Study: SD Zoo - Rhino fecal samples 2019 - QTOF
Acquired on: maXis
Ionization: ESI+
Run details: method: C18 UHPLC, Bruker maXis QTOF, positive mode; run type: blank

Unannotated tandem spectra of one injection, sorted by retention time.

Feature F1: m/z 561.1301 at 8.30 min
123.0414:10 197.0753:7 209.0778:7 216.2570:5 223.0924:9 237.1136:6 255.1169:8 282.2763:6 283.1121:7 559.1288:100 559.3333:5 559.3986:8 561.1289:32

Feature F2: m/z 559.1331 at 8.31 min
153.0527:5 179.1047:7 181.0814:8 197.0763:8 211.0947:9 223.0606:7 237.1058:8 295.1526:8 299.0611:6 311.1439:6 325.1609:6 369.1816:5 427.2277:6 559.1307:100

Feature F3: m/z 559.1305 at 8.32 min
123.0380:11 179.0658:5 181.0810:15 195.0983:5 197.0784:9 209.0793:11 501.3893:5 557.2904:5 559.1302:100

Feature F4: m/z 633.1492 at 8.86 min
107.0070:4 123.0416:8 137.0574:7 153.0914:5 181.0827:6 269.1359:4 271.1212:4 275.1637:4 281.1157:4 295.1529:5 311.1477:4 357.1435:4 361.1250:5 631.4519:6 633.1516:100

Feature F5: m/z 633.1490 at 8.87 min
181.0808:3 195.1001:4 197.0801:5 209.0772:4 209.1114:3 211.0946:5 235.1240:3 237.1097:3 255.1181:4 267.1172:3 285.0106:3 296.1223:3 296.1514:3 301.0599:3 309.1685:5 323.1495:4 325.1574:3 329.1552:3 351.1757:3 357.0652:8 631.4233:4 633.1472:100

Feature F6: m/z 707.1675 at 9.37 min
123.0406:3 137.0570:2 165.0518:2 181.0825:5 197.0745:3 209.0769:3 211.0934:3 223.0915:2 237.1106:3 251.1229:3 271.1186:2 295.1427:2 299.0631:3 309.1637:3 351.1802:2 355.0644:2 356.0725:5 357.0751:3 373.0996:3 387.1910:3 431.0786:2 707.1680:100

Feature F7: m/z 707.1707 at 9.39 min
123.0402:4 125.0937:2 137.0593:3 193.0802:3 197.0755:3 207.0956:3 209.0795:3 235.1319:2 237.1063:3 251.1230:2 283.0498:2 295.1537:2 299.0611:3 341.1528:2 343.1742:2 351.1803:3 355.0681:4 357.0648:4 391.2132:3 423.1941:2 705.4273:3 707.1679:100

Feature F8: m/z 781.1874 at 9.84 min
137.0582:2 181.0838:5 197.0781:6 211.0949:3 223.0636:4 237.1105:3 285.1251:3 295.1537:4 295.1911:2 299.0687:3 309.1712:3 311.1428:3 355.0719:6 356.0662:5 357.0670:4 361.0316:2 369.1882:3 373.0922:3 385.1798:4 425.2172:5 437.2039:3 781.1882:100

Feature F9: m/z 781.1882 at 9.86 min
123.0406:9 137.0565:12 179.0669:7 181.0826:7 193.0835:7 195.0964:8 209.0776:8 211.0970:6 223.0931:10 236.1366:5 237.1070:9 283.1198:7 295.1253:7 323.1461:14 355.0686:7 367.1679:6 369.1922:6 385.1805:6 441.2117:8 459.2180:6 779.3892:8 781.1885:100

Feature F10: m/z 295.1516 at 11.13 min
90.9757:24 123.0401:16 137.0544:7 158.9638:4 179.0670:95 180.0677:4 195.0985:18 235.0919:25 236.0946:4 237.1093:100 238.1140:6 249.1108:4 293.1364:9 293.1694:6 295.1529:13

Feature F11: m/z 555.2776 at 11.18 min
123.0407:94 137.0554:35 158.9637:31 179.0678:92 181.0843:86 193.0821:41 195.0988:32 197.0802:36 209.0755:57 223.0937:34 235.1300:59 237.1090:100 251.1239:55 253.1394:42 267.1230:42 293.1731:30 295.1507:56 309.1684:33 311.1487:33 409.2138:30 552.6368:33 553.2833:69

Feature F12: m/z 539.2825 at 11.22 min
123.0400:5 179.0674:6 181.0819:8 193.0830:5 209.0790:6 223.0914:4 237.1101:7 251.1232:5 281.2944:14 282.2791:100 283.2838:19 295.1532:10 299.3048:21 300.3065:6 537.2594:5 537.3101:5 539.2783:7

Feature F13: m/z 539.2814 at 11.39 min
123.0403:15 137.0564:9 179.0692:9 181.0832:15 193.0805:9 195.0996:14 209.0785:9 235.1301:9 237.1085:23 251.1245:13 279.1552:9 281.2961:23 282.2791:100 283.2819:25 293.1374:14 295.1525:20 299.3048:23 353.1966:8 409.2121:8 537.2598:9 537.3003:11 539.2820:10

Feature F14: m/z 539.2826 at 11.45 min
123.0406:44 177.0872:14 179.0687:18 179.1027:12 181.0837:30 193.0797:15 195.0984:22 197.0788:18 209.0779:13 235.1317:17 237.1089:45 251.1219:21 277.1438:14 281.2967:19 282.2797:100 283.2841:21 293.1350:16 295.1516:22 351.1769:13 537.2631:17 537.3002:16 539.2833:20

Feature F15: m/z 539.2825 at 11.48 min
123.0397:23 179.0664:15 179.1036:12 181.0844:23 193.0825:19 195.0985:21 209.0770:14 223.0960:15 237.1081:45 251.1261:20 253.1039:13 281.2963:14 282.2786:100 283.2843:22 295.1517:21 299.3087:17 309.1663:13 351.1797:16 353.1936:15 537.2590:22 537.3055:18 539.2831:24

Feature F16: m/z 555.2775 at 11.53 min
90.9756:16 121.0608:16 123.0406:45 137.0562:19 158.9630:20 163.0730:16 179.0684:43 181.0827:64 193.0856:16 195.1001:40 197.0781:33 223.0974:29 235.1297:27 237.1101:100 239.0939:17 251.1249:37 295.1503:51 309.1284:20 311.1465:20 327.1453:16 552.6353:32 553.2947:45

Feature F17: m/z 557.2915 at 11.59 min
90.9788:22 123.0404:100 137.0570:30 158.9656:25 177.0876:34 179.0662:32 179.1047:27 181.0815:61 195.0990:29 197.0776:47 209.0782:45 235.1268:23 237.1082:73 251.1248:48 253.1068:30 255.1176:29 283.1192:25 295.1514:54 311.1482:34 369.1890:28 555.3105:29 557.2839:35

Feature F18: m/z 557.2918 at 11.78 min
123.0404:86 137.0551:40 158.9633:27 177.0889:34 179.0670:39 181.0832:73 193.0829:31 195.0975:83 197.0791:83 209.0787:52 223.0922:38 237.1094:100 239.0929:27 251.1247:33 255.1218:29 283.1182:32 295.1539:56 311.1473:50 351.1765:38 367.2018:28 555.2863:29 557.2945:33

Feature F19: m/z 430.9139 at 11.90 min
90.9756:100 123.0421:22 126.9736:6 158.9622:89 181.0834:7 191.0708:6 195.0946:6 197.0775:6 203.1070:7 209.0767:21 211.0943:10 223.0928:12 226.9516:36 237.1089:10 261.1453:8 287.1232:7 295.1185:8 303.1186:7 375.2075:8 375.2458:10 429.2519:8 429.3255:12

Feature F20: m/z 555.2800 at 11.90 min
123.0409:100 137.0571:21 163.0713:19 179.0692:22 181.0828:46 191.0641:14 193.0816:17 195.0990:45 197.0772:19 209.0764:22 216.9223:17 223.0943:15 235.1300:20 237.1109:57 251.1246:33 295.1512:36 309.1311:18 309.1668:24 311.1445:22 552.6317:30 553.2812:31 555.2788:26
